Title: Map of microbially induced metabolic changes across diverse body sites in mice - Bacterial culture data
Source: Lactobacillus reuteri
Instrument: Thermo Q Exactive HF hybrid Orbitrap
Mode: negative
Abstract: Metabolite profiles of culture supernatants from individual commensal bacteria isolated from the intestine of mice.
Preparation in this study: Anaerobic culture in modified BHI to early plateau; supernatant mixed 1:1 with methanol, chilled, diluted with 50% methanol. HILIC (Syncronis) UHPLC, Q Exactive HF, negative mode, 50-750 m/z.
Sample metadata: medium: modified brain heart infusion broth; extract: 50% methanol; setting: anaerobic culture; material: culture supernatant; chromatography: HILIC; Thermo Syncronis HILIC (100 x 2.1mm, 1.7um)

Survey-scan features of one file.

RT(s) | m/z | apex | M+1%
224 | 89.008 | 1.0e5 | -
224 | 250.950 | 7.0e4 | -
224 | 155.034 | 6.4e4 | -
224 | 306.093 | 3.9e4 | 13
224 | 138.017 | 3.8e4 | -
224 | 236.041 | 3.3e4 | 20
224 | 263.038 | 2.9e4 | -
224 | 395.999 | 2.2e4 | -
224 | 316.113 | 1.6e4 | -
224 | 231.043 | 1.5e4 | -
224 | 259.985 | 1.5e4 | -
224 | 185.948 | 1.4e4 | -
224 | 296.955 | 1.3e4 | -
224 | 341.893 | 1.2e4 | -
224 | 244.022 | 1.2e4 | -
224 | 184.022 | 6.6e4 | -
224 | 215.959 | 3.6e4 | -
224 | 255.059 | 3.2e4 | -
224 | 119.036 | 2.3e4 | -
224 | 278.872 | 1.6e4 | -
224 | 256.962 | 1.6e4 | -
224 | 244.849 | 1.5e4 | -
224 | 290.049 | 1.5e4 | -
224 | 100.915 | 1.4e4 | -
224 | 276.875 | 1.4e4 | -
224 | 223.032 | 1.3e4 | -
224 | 283.947 | 1.3e4 | -
224 | 219.012 | 1.2e4 | -
224 | 216.853 | 1.1e4 | -
225 | 89.040 | 6.0e4 | -
225 | 243.819 | 2.1e4 | -
225 | 144.959 | 1.9e4 | -
225 | 162.022 | 1.3e4 | -
226 | 89.017 | 1.9e4 | -
226 | 222.810 | 4.1e4 | -
226 | 116.011 | 1.8e4 | -
226 | 367.149 | 1.4e4 | -
227 | 89.040 | 1.0e5 | -
227 | 89.009 | 2.3e4 | -
227 | 173.993 | 2.2e4 | -
